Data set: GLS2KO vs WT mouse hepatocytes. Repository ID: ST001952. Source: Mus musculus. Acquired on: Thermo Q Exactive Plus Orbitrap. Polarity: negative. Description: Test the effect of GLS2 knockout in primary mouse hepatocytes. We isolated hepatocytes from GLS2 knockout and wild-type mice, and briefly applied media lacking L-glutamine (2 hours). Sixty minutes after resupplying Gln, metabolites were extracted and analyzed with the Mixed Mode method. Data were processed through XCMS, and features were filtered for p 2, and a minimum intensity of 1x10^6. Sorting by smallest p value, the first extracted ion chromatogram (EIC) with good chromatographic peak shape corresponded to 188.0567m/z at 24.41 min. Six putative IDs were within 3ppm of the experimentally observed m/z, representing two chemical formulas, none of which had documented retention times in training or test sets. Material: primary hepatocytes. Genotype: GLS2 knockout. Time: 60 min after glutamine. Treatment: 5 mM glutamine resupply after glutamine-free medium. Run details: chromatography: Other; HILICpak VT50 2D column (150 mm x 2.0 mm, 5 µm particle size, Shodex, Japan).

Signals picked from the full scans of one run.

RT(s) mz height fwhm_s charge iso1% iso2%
2072 116.036 6.8e4 19 - - -
2075 128.960 6.8e4 20 - - -
2082 127.051 8.6e4 5 - - -
2090 128.960 6.1e4 41 - - -
2091 72.993 5.6e4 14 - - -
2091 83.025 4.1e4 11 - - -
2092 116.036 6.0e4 54 - - -
2094 126.759 6.0e4 3 - - -
2101 127.051 8.2e4 6 - - -
2105 91.004 1.6e5 50 - - -
2105 76.012 5.0e4 6 - - -
2106 127.015 5.8e4 65 - - -
2107 72.993 5.4e4 69 - - -
2111 742.073 1.2e5 9 1 19 5
2121 98.949 2.1e5 43 - - -
2121 606.076 8.1e4 23 - - -
2123 126.759 5.5e4 9 - - -
2127 172.958 5.3e4 18 - - -
2134 128.960 5.8e4 123 - - -
2135 127.051 8.0e4 4 - - -
2135 126.759 6.4e4 6 - - -
2136 172.958 4.7e4 5 - - -
2148 91.004 1.2e5 5 - - -
2148 172.958 6.0e4 26 - - -
2160 173.007 1.9e5 241 - - -
2164 316.740 2.4e5 80 - - -
2165 91.004 1.5e5 18 - - -
2165 318.738 1.0e5 66 - - -
2173 91.004 1.1e5 8 - - -
2176 126.759 3.9e4 10 - - -
2176 127.051 3.9e4 8 - - -
2190 91.004 1.2e5 10 - - -
2190 172.958 5.7e4 24 - - -
2202 91.004 1.2e5 8 - - -
2211 565.050 5.4e4 26 1 18 -
2216 91.004 1.3e5 17 - - -
2216 72.993 4.5e4 82 - - -
2227 91.004 1.4e5 15 - - -
2234 172.958 6.0e4 38 - - -
2234 127.051 4.0e4 7 - - -
2235 127.015 6.9e4 123 - - -
2235 116.036 5.8e4 369 - - -
2245 172.958 5.4e4 12 - - -
2249 91.004 1.3e5 14 - - -
2249 126.759 3.9e4 11 - - -
2252 98.949 8.9e4 6 - - -
2253 91.004 1.2e5 6 - - -
2253 102.056 1.0e5 6 - - -
2253 127.015 6.2e4 6 - - -
2253 72.993 3.9e4 6 - - -
2255 128.960 5.3e4 189 - - -
2259 91.004 1.3e5 23 - - -
2277 72.993 3.8e4 57 - - -
2278 89.025 1.2e5 60 - - -
2278 172.958 5.3e4 11 - - -
2285 172.958 5.2e4 7 - - -
2286 126.759 4.2e4 11 - - -
2288 98.949 9.8e4 60 - - -
2288 119.035 5.7e4 66 - - -
2299 127.051 4.2e4 17 - - -
2304 91.004 1.3e5 37 - - -
2313 172.958 5.2e4 19 - - -
2325 127.051 6.5e4 6 - - -
2329 72.993 4.3e4 106 - - -
2334 126.759 5.2e4 4 - - -
2335 172.958 5.4e4 13 - - -
2335 127.051 4.4e4 4 - - -
2344 172.958 5.0e4 6 - - -
2347 91.004 1.4e5 34 - - -
2353 126.759 4.1e4 10 - - -
2354 172.958 5.1e4 23 - - -
2355 91.004 1.1e5 13 - - -
2360 426.023 2.1e5 29 1 9 -
2361 448.005 4.2e4 29 1 10 -
2373 172.958 5.2e4 19 - - -
2383 127.051 4.1e4 8 - - -
2384 126.759 4.1e4 9 - - -
2385 91.004 1.3e5 20 - - -
2385 89.025 1.2e5 103 - - -
2385 98.949 1.0e5 422 - - -
2386 119.035 5.8e4 425 1 6 2
2392 172.958 5.3e4 21 - - -
2412 127.015 7.4e4 168 - - -
2413 172.958 5.2e4 12 - - -
2414 91.004 1.3e5 11 - - -
2423 91.004 1.2e5 6 - - -
2425 127.051 4.4e4 16 - - -
2425 76.012 4.1e4 6 - - -
2426 172.958 5.1e4 9 - - -
2447 172.958 5.3e4 10 - - -
2453 91.004 1.3e5 23 - - -
2455 172.958 4.9e4 9 - - -
2462 172.958 5.4e4 19 - - -
2480 127.051 5.8e4 12 - - -
2480 126.759 5.5e4 9 - - -
2495 172.958 4.8e4 6 - - -
2502 172.958 5.0e4 11 - - -
2508 126.759 4.7e4 9 - - -
2517 172.958 5.3e4 10 - - -
2525 89.025 1.5e5 340 - - -
2525 172.911 4.0e4 59 - - -
2526 116.036 5.3e4 129 1 6 -
2526 172.958 5.2e4 24 - - -
2542 128.960 5.3e4 200 - - -
2542 126.759 4.0e4 8 - - -
2545 172.958 4.7e4 5 - - -
2555 172.958 4.8e4 11 - - -
2563 172.958 5.2e4 10 - - -
2574 172.958 4.9e4 7 - - -
2579 172.958 5.3e4 8 - - -
2580 91.004 1.5e5 164 - - -
2586 172.958 4.7e4 7 - - -
2586 126.759 4.5e4 8 - - -
2586 127.051 4.1e4 7 - - -
2600 172.958 4.8e4 21 - - -
2614 127.051 6.4e4 9 - - -
2615 172.958 5.1e4 6 - - -
2619 172.958 4.9e4 6 - - -
2638 126.759 4.5e4 10 - - -
2639 116.036 4.8e4 7 - - -
2642 172.958 5.3e4 25 - - -
2658 172.958 5.2e4 16 - - -
2666 127.051 4.1e4 13 - - -
2669 172.958 4.6e4 4 - - -
2673 172.958 5.1e4 28 - - -
2690 126.759 5.8e4 6 - - -
2709 172.958 4.8e4 19 - - -
2715 127.015 8.1e4 314 - - -
2716 116.036 5.4e4 155 - - -
2716 172.911 4.2e4 54 - - -
2733 102.056 1.1e5 443 - - -
2733 128.960 5.7e4 116 - - -
2733 172.958 5.1e4 18 - - -
2741 91.004 1.6e5 136 - - -
2741 98.949 9.1e4 60 - - -
2745 172.958 5.0e4 12 - - -
2748 126.759 6.0e4 27 - - -
2754 127.051 5.5e4 7 - - -
2761 172.958 4.8e4 11 - - -
2765 102.056 1.2e5 49 - - -
2769 128.960 5.0e4 35 - - -
2773 172.958 4.7e4 10 - - -
2788 91.004 1.6e5 39 - - -
2790 172.958 4.8e4 8 - - -
2791 76.012 3.9e4 4 - - -
2794 127.051 4.9e4 12 - - -
2795 172.958 5.5e4 14 - - -
2800 127.051 4.2e4 4 - - -
2805 116.036 5.1e4 23 - - -
2809 91.004 1.5e5 29 - - -
2811 127.051 6.0e4 11 - - -
2813 126.759 4.8e4 12 - - -
2818 172.958 4.7e4 10 - - -
2821 172.958 5.2e4 31 - - -
2862 127.051 5.7e4 34 - - -
2871 172.958 4.7e4 12 - - -
2875 127.015 8.1e4 139 - - -
2875 172.958 5.3e4 8 - - -
2885 91.004 1.3e5 29 - - -
2890 172.958 6.5e4 9 - - -
2892 196.911 4.3e4 525 1 4 -
2894 211.883 4.8e4 175 - - -
2897 172.958 1.6e5 8 - - -
2899 208.935 9.8e4 6 - - -
2899 134.976 5.6e4 12 - - -
2900 226.802 1.3e5 8 - - -
2900 132.868 4.6e4 7 - - -
2901 224.804 2.1e5 9 - - -
2901 162.839 7.7e4 9 - - -
2901 160.842 7.0e4 8 - - -
2903 126.885 4.5e4 6 - - -
2903 126.925 3.9e4 6 - - -
2904 318.738 3.0e5 15 - - -
2904 309.172 2.1e5 7 1 17 -
2904 242.177 1.7e5 9 1 11 -
2904 250.145 1.2e5 10 1 14 -
2904 233.155 9.8e4 14 - - -
2904 339.234 7.1e4 5 1 23 -
2904 170.044 5.7e4 22 - - -
2904 371.145 4.5e4 13 1 18 -
2904 208.110 4.2e4 9 - - -
2904 225.150 4.1e4 12 - - -
2905 126.759 2.8e5 4 - - -
2905 242.065 1.5e5 23 1 8 -
2905 253.145 1.4e5 9 1 11 -
2905 147.067 9.7e4 15 1 7 -
2905 239.129 9.1e4 11 1 17 -
2905 360.716 6.1e4 12 - - -
2905 227.093 5.5e4 8 1 12 -
2905 127.077 5.5e4 10 - - -
2905 74.942 5.4e4 5 - - -
2905 209.155 5.3e4 9 1 16 -
2905 75.075 5.3e4 5 - - -
2905 362.715 4.8e4 12 - - -
2905 127.051 2.7e5 5 - - -
2905 191.020 1.3e5 8 1 7 -
2905 126.925 4.4e4 7 - - -
2905 211.098 4.2e4 9 - - -
2906 265.109 1.6e5 7 1 15 -
2906 187.098 8.1e4 11 1 10 -
2906 173.082 6.7e4 12 - - -
2906 247.062 5.4e4 7 1 18 -
2906 68.996 3.9e4 7 - - -
2906 215.129 3.9e4 7 - - -
2907 72.993 8.8e4 18 - - -
2907 255.088 6.2e4 9 - - -
2907 126.885 6.2e4 10 - - -
2907 126.925 4.6e4 4 - - -
2908 117.020 2.7e5 30 - - -
2908 89.025 2.3e5 54 1 4 -
2908 207.103 1.7e5 7 1 11 -
2908 172.911 1.2e5 23 - - -
2908 115.004 9.6e4 25 - - -
2908 228.995 9.2e4 8 - - -
2908 102.020 7.7e4 37 - - -
2908 145.051 6.8e4 17 1 9 -
2908 267.088 6.5e4 12 1 16 -
2908 129.019 6.4e4 39 - - -
2908 165.020 5.8e4 24 - - -
2908 131.035 4.4e4 17 - - -
2908 159.067 4.1e4 14 - - -
2909 195.811 2.0e5 13 - - -
2909 199.805 1.1e5 13 - - -
2910 287.747 9.1e4 12 - - -
2910 100.934 8.7e4 10 - - -
2911 197.808 2.5e5 13 - - -
2911 177.092 4.6e4 6 1 14 -
2911 173.119 4.1e4 11 - - -
2912 184.864 8.7e4 16 - - -
2913 116.036 1.2e5 43 - - -
2913 127.015 1.1e5 106 - - -
2913 156.067 6.4e4 40 - - -
2914 194.893 1.7e5 15 - - -
2914 323.972 1.6e5 14 - - -
2914 211.883 1.3e5 23 - - -
2914 289.744 8.0e4 14 - - -
2914 379.683 5.0e4 17 - - -
2914 471.619 4.7e4 14 - - -
2914 87.009 4.1e4 64 - - -
2914 92.026 4.1e4 25 - - -
2915 269.140 6.9e4 16 1 16 -
2916 115.921 5.2e4 18 - - -
2916 100.934 1.4e5 12 - - -
2916 128.960 1.2e5 15 - - -
2916 74.943 5.3e4 4 - - -
2917 127.052 1.7e5 4 - - -
2917 144.924 5.8e4 23 - - -
2917 209.082 4.1e4 7 - - -
2918 126.858 4.6e4 4 - - -
2919 223.098 1.1e5 7 1 11 -
2919 126.213 5.3e4 16 - - -
2919 473.867 5.2e4 18 - - -
2920 126.951 3.9e4 7 - - -
2920 126.885 3.8e4 9 - - -
2921 126.760 1.0e5 3 - - -
2921 142.051 4.4e4 39 - - -
2921 436.650 4.0e4 18 - - -
2922 292.774 1.0e5 24 - - -
2922 214.051 5.6e4 5 1 10 -
2922 160.062 4.0e4 42 - - -
2924 128.960 1.8e5 8 - - -
2924 126.952 5.6e4 9 - - -
2924 126.557 4.9e4 5 - - -
2925 126.760 8.9e4 3 - - -
2925 68.996 5.1e4 5 - - -
2925 426.695 4.4e4 20 - - -
2927 126.858 5.5e4 9 - - -
2928 127.052 1.6e5 3 - - -
2928 126.884 8.1e4 3 - - -
2929 426.969 1.1e5 3 1 11 -
2929 115.004 1.0e5 34 - - -
2929 98.849 9.1e4 6 - - -
2929 126.925 8.4e4 4 - - -
2929 127.602 5.5e4 17 - - -
2932 126.885 8.1e4 8 - - -
2932 126.031 5.1e4 110 - - -
2932 236.980 5.1e4 4 - - -
2935 126.925 9.2e4 11 - - -
2935 126.214 5.9e4 4 - - -
2935 127.602 5.8e4 6 - - -
2935 302.994 4.2e4 25 - - -
2935 307.017 4.2e4 30 - - -
2936 98.849 5.8e4 10 - - -
2936 99.050 5.8e4 9 - - -
2936 189.901 4.7e4 32 - - -
2937 429.903 1.6e5 28 1 12 -
2937 370.913 9.1e4 26 - - -
2937 127.603 5.9e4 29 - - -
2937 413.944 4.3e4 17 - - -
2937 586.890 4.0e4 18 - - -
2938 226.831 1.8e5 40 - - -
2938 250.841 1.1e5 26 - - -
2939 126.885 8.8e4 12 - - -
2939 126.927 4.6e4 4 - - -
2939 126.759 3.0e5 9 - - -
2939 126.925 6.3e4 7 - - -
2939 126.214 6.0e4 24 - - -
2940 126.952 5.5e4 17 - - -
2942 242.990 1.2e5 7 1 4 -
2943 339.201 1.8e5 7 1 18 -
2943 244.986 1.5e5 5 - - -
2943 265.148 1.3e5 4 1 13 -
2943 98.849 1.0e5 10 - - -
2943 180.990 5.6e4 6 - - -
2943 287.747 5.0e4 15 - - -
2943 471.619 4.3e4 16 - - -
2944 68.996 9.2e4 19 - - -
2944 289.744 4.3e4 14 - - -
2946 146.988 4.8e4 6 - - -
2947 98.849 6.3e4 5 - - -
2947 99.050 6.0e4 4 - - -
2947 102.056 1.3e5 18 - - -
2947 369.955 7.1e4 21 - - -
2947 299.876 6.9e4 26 - - -
2947 82.954 5.2e4 10 - - -
2947 526.186 5.0e4 8 1 23 -
2947 379.683 4.8e4 14 - - -
2947 126.557 4.4e4 10 3 42 -
2948 99.050 1.9e5 3 - - -
2948 212.980 1.7e5 7 - - -
2948 313.892 8.3e4 18 - - -
2948 84.991 4.1e4 7 - - -
2950 349.955 3.9e4 5 - - -
2952 118.005 1.6e5 5 - - -
2952 194.989 6.8e4 7 - - -
2952 149.995 6.1e4 6 - - -
2953 98.849 2.4e5 4 - - -
2953 68.996 1.0e5 13 - - -
2953 126.859 4.8e4 9 - - -
2953 130.993 4.4e4 8 - - -
2956 98.849 1.7e5 7 - - -
2956 82.954 6.8e4 6 - - -
2957 105.961 7.7e4 3 - - -
2957 274.034 7.4e4 15 - - -
2957 126.952 4.6e4 15 - - -
2958 328.941 1.1e5 11 - - -
2958 126.925 6.0e4 8 - - -
2958 302.952 4.0e4 11 - - -
2959 127.051 1.8e5 6 - - -
2959 98.935 7.7e4 5 - - -
2959 327.983 1.8e5 10 1 9 35
2959 269.132 1.1e5 5 1 16 -
2959 82.954 9.0e4 3 - - -
2959 448.651 7.1e4 9 - - -
2960 98.936 1.2e5 3 - - -
2960 98.963 1.2e5 6 - - -
2960 126.885 5.9e4 7 - - -
2960 100.960 4.2e4 8 - - -
2961 224.882 5.2e4 11 - - -
2961 341.998 3.9e4 9 - - -
2963 98.935 1.8e5 7 - - -
2963 84.951 5.1e4 8 - - -
2964 374.994 4.8e4 17 - - -
2965 98.936 2.5e5 3 - - -
2965 243.964 1.4e5 8 - - -
2965 272.453 4.5e4 10 - - -
2965 272.992 4.3e4 8 - - -
2965 99.429 2.0e5 3 - - -
2965 98.473 2.0e5 5 - - -
2965 304.021 1.7e5 7 - - -
2965 98.709 1.4e5 10 - - -
2965 99.190 1.4e5 3 - - -
2965 257.979 1.0e5 9 - - -
2965 100.979 8.4e4 8 - - -
2965 101.440 6.3e4 7 - - -
2965 100.699 4.6e4 11 - - -
2965 101.194 4.5e4 4 - - -
2966 84.951 1.3e5 5 - - -
2966 314.042 1.1e5 9 - - -
2966 198.906 1.0e5 9 - - -
2966 200.903 8.1e4 8 - - -
2966 100.960 7.7e4 5 - - -
2966 316.039 7.7e4 9 - - -
2966 259.976 7.4e4 8 - - -
2966 319.022 5.7e4 20 - - -
2967 100.932 8.0e4 7 - - -
2967 245.961 7.7e4 9 - - -
2967 100.455 7.6e4 6 - - -
2967 100.913 7.5e4 8 - - -
2968 98.917 2.1e5 5 - - -
2969 100.842 2.5e5 8 - - -
2969 98.963 2.3e5 7 - - -
2969 98.936 2.0e5 4 - - -
2969 101.050 1.1e5 11 - - -
2969 100.932 7.0e4 8 - - -
2969 100.961 6.6e4 8 - - -
2969 99.190 6.4e4 6 - - -
2970 100.843 8.8e4 15 - - -
2970 100.933 4.1e4 5 - - -
2971 320.016 1.3e5 19 - - -
2972 300.985 1.0e5 10 - - -
2973 127.052 8.6e4 7 - - -
2973 302.982 7.1e4 19 - - -
2974 126.759 2.9e5 3 - - -
2974 327.983 2.6e5 8 1 7 32
2974 98.473 8.2e4 10 - - -
2974 228.995 4.9e4 25 - - -
2974 341.998 4.0e4 7 - - -
2975 98.849 1.6e5 4 - - -
2977 328.942 1.4e5 11 - - -
